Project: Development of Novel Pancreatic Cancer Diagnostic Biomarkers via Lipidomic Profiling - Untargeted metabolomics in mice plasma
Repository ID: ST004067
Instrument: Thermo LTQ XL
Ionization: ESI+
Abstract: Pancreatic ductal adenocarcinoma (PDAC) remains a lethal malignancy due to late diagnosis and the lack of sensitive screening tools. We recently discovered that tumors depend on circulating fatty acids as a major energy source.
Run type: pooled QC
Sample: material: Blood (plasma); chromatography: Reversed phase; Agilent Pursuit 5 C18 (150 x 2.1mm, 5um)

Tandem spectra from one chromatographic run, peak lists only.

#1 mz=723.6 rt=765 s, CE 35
706.7 43
705.7 100
691.8 6
690.7 5
678.2 5
676.0 4
664.7 5
608.6 8
457.4 4
286.5 4

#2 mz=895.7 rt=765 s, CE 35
835.7 16
639.6 20
638.6 37
637.6 96
617.6 18
614.6 33
613.6 100
612.9 22
611.6 16
319.2 51

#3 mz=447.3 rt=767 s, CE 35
430.3 13
429.4 35
415.4 100
405.4 9
401.1 10
387.4 16
378.9 26
375.4 10
321.3 10
191.0 9

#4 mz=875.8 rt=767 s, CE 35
858.9 15
857.8 30
840.9 3
839.8 4
602.6 29
601.6 100
578.7 20
577.6 55
576.7 27
575.6 66

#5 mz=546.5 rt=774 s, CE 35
529.6 2
527.5 2
515.7 2
513.7 1
487.5 2
473.5 2
433.6 5
408.5 21
407.5 100
287.5 1

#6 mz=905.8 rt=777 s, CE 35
837.7 10
836.6 7
626.7 12
625.6 38
624.6 27
623.6 100
604.8 4
603.7 12
602.6 9
601.6 25

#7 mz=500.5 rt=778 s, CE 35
481.4 11
429.5 16
428.6 14
389.4 25
388.5 100
323.3 13
268.3 9
248.2 16
233.2 17
176.0 28

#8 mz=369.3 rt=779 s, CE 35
309.3 70
287.4 48
259.3 45
257.2 62
243.3 100
233.3 66
203.2 61
189.0 53
175.1 47
161.0 84

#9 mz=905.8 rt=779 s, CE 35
837.8 5
836.8 6
626.7 10
625.6 32
624.7 32
623.6 100
604.7 4
603.7 12
602.7 8
601.6 21

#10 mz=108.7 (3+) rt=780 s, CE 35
127.0 59
113.0 20
108.9 34
94.8 30
93.0 6
92.1 14
80.8 45
78.7 10
67.0 100

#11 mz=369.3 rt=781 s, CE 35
309.3 54
287.3 56
259.2 55
257.2 69
243.3 100
233.3 65
203.2 63
189.1 61
175.0 57
161.1 85

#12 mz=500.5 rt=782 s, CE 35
481.5 26
429.5 23
428.6 23
389.5 43
388.4 100
323.4 22
268.3 13
248.3 16
233.1 20
176.0 27

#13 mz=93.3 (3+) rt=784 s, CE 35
98.7 56
76.8 100
75.0 49
60.5 65

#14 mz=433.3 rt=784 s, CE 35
415.4 2
401.3 100
377.5 1
375.4 1
374.3 1
373.2 4
365.2 2
347.3 2
179.1 5

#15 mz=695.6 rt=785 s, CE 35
369.4 3
328.2 13
327.2 100

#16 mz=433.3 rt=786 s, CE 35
415.3 3
401.3 100
391.3 1
389.3 1
387.2 1
375.3 1
373.4 4
365.3 4
179.0 4

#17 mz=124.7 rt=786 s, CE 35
124.9 28
106.9 100
105.8 24
97.1 24
94.8 8
83.1 24
81.9 17
80.9 29
78.9 13
68.8 9

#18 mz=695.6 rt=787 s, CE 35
369.5 2
328.3 12
327.2 100

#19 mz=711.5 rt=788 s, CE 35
693.9 6
692.9 7
678.8 6
665.0 6
653.7 5
572.8 6
430.5 16
429.4 100
343.4 12
326.3 10

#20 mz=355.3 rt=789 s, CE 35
337.3 100
336.2 33
323.2 41
313.2 38
309.2 62
297.2 31
295.3 29
287.0 52
227.0 37
219.0 51

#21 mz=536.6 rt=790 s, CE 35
518.9 71
517.5 68
505.5 21
503.5 60
479.4 70
429.4 31
299.2 20
298.3 69
284.3 100
281.0 22

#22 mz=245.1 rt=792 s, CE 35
227.2 37
226.3 30
213.0 80
203.1 35
201.1 17
187.1 36
184.9 100
177.0 67
171.0 36
128.9 18

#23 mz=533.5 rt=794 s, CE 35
515.4 2
478.6 30
477.5 100
475.6 2
422.6 5
421.5 18
366.4 2
365.4 10
309.3 8
253.2 4

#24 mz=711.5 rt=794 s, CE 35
666.6 9
665.5 11
652.8 6
651.4 10
430.4 26
429.4 100
428.7 7
343.2 11
341.3 7
326.4 16

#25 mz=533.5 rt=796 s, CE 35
478.6 31
477.5 100
475.5 2
422.6 4
421.5 20
366.4 2
365.4 9
310.3 1
309.3 7
253.3 4

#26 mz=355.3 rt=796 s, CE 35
337.4 100
336.4 64
323.3 76
322.2 40
319.4 40
313.1 74
309.4 39
295.3 32
287.2 53
219.0 62

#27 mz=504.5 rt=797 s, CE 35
487.3 62
486.5 43
485.6 64
445.5 45
443.5 49
431.4 52
266.3 100
265.2 92
264.4 53
238.2 65

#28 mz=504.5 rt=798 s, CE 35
487.3 100
485.5 48
473.6 63
471.5 51
431.5 52
322.4 60
266.4 98
265.2 59
264.3 48
238.3 67

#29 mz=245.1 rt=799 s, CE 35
227.1 77
226.2 25
213.0 82
203.1 42
202.5 29
201.2 26
187.1 38
185.1 100
176.9 74
170.9 48

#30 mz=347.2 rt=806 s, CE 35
329.5 16
328.8 15
315.2 40
305.0 16
303.2 19
301.2 24
289.2 100
287.3 94
257.2 17
245.2 22

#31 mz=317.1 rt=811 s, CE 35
299.3 51
298.3 100
285.1 35
274.9 26
272.2 17
271.1 38
259.2 40
257.2 53
249.1 17
105.9 38

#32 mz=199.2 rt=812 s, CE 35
196.9 19
181.0 84
178.9 66
171.0 11
167.1 35
163.0 16
157.0 23
156.0 12
110.9 100
68.9 20

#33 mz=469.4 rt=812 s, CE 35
451.5 2
409.5 2
401.2 2
376.4 4
369.5 5
368.4 14
367.4 28
366.4 100
329.2 2
306.4 4

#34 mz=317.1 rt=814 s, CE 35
299.3 28
298.3 100
285.3 14
275.2 15
271.3 18
259.0 35
257.1 28
256.4 13
227.2 11
106.0 32

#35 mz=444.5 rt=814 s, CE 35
316.3 24
302.3 84
290.3 45
288.3 30
275.4 23
274.3 100
262.3 34
246.2 24
232.3 26
218.2 25

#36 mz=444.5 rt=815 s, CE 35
330.3 24
316.3 33
302.3 94
290.4 34
288.3 25
274.3 100
262.4 22
248.3 22
246.2 25
232.2 25

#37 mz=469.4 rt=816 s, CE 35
450.8 3
401.3 2
376.5 4
369.4 4
368.4 15
367.4 28
366.4 100
334.3 2
306.4 3
283.3 2

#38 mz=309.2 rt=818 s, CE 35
291.3 63
290.2 14
277.2 52
273.2 19
267.2 61
249.2 34
240.9 28
221.2 100
173.0 33
110.9 33

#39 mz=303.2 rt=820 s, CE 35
287.3 56
274.1 12
273.1 100
269.3 18
245.2 15
237.0 16
235.2 12
221.0 17
212.2 27
207.2 12

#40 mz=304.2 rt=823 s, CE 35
287.1 32
273.1 80
271.2 51
261.1 22
259.2 25
247.1 26
245.2 100
243.1 52
213.1 26
212.3 44

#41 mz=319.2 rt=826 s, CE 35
301.2 21
300.4 9
288.3 10
287.2 100
277.1 26
276.4 9
275.2 12
261.1 24
259.1 9
251.1 8

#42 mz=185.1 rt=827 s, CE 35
167.1 7
160.8 3
156.9 2
153.0 4
149.1 1
142.8 100
128.9 2
100.8 14

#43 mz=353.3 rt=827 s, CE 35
335.3 96
321.3 72
317.2 33
311.3 35
307.3 39
293.2 42
285.0 36
275.0 60
226.9 61
216.9 100

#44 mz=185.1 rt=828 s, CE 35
167.0 9
160.9 2
157.0 1
152.9 3
142.9 100
128.9 2
100.9 14

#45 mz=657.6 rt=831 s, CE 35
639.7 2
565.7 12
564.7 57
523.7 21
522.7 100
429.5 2
402.4 3
401.4 6
373.3 1
312.1 3

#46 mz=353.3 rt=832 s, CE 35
335.3 81
321.3 50
320.3 30
311.3 36
307.3 41
293.3 30
285.1 38
275.0 31
226.9 72
216.9 100

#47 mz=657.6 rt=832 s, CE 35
639.7 2
565.7 14
564.7 58
523.7 26
522.7 100
429.4 1
402.4 3
401.4 5
373.4 1
312.2 3

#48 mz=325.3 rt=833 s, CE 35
307.4 16
306.5 3
293.3 6
289.3 4
283.2 100
265.3 16
257.0 3
247.2 2
237.1 2
199.2 3

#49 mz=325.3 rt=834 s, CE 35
307.3 17
293.2 6
292.3 3
289.3 3
283.1 100
279.2 3
267.1 2
265.3 19
257.0 4
247.4 3

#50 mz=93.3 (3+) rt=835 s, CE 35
93.0 45
81.0 43
74.7 100
60.9 76

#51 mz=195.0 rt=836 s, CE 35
177.0 7
167.1 4
163.0 8
160.9 2
158.9 2
152.8 12
134.7 25
132.9 3
116.8 100
88.9 2

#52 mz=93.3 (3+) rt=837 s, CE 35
94.0 100
93.3 34

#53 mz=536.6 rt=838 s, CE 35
480.6 12
479.6 100
478.6 26
477.6 5
423.5 13
422.5 9
367.4 5
366.4 5
285.4 5
284.4 27

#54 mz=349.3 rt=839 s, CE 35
331.2 27
317.3 54
316.0 10
313.1 13
307.2 17
305.4 11
290.3 10
289.3 9
277.3 9
273.0 100

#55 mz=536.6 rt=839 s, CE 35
518.8 6
480.6 11
479.6 100
478.5 31
423.6 13
422.6 8
366.5 6
310.3 6
285.4 7
284.3 39

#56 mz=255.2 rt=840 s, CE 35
238.2 12
237.2 100
236.2 9
223.1 27
219.2 33
213.1 22
209.2 8
194.9 19
186.9 8
139.0 9

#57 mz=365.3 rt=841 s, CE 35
347.3 71
333.3 75
332.3 28
323.4 100
319.3 21
307.2 67
306.3 16
305.3 20
297.1 20
243.0 18

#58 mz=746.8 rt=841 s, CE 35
727.9 2
523.7 18
522.8 41
522.2 18
520.6 8
495.7 34
494.7 100
493.6 7
492.7 9
270.4 2

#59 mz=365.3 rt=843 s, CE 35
347.3 75
333.4 69
332.3 24
323.2 100
322.6 15
319.2 17
307.3 32
304.8 23
263.2 18
243.0 18

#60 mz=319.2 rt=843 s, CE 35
301.2 13
300.4 6
288.2 6
287.1 100
277.1 26
275.3 17
261.2 28
259.1 15
251.0 8
231.2 6
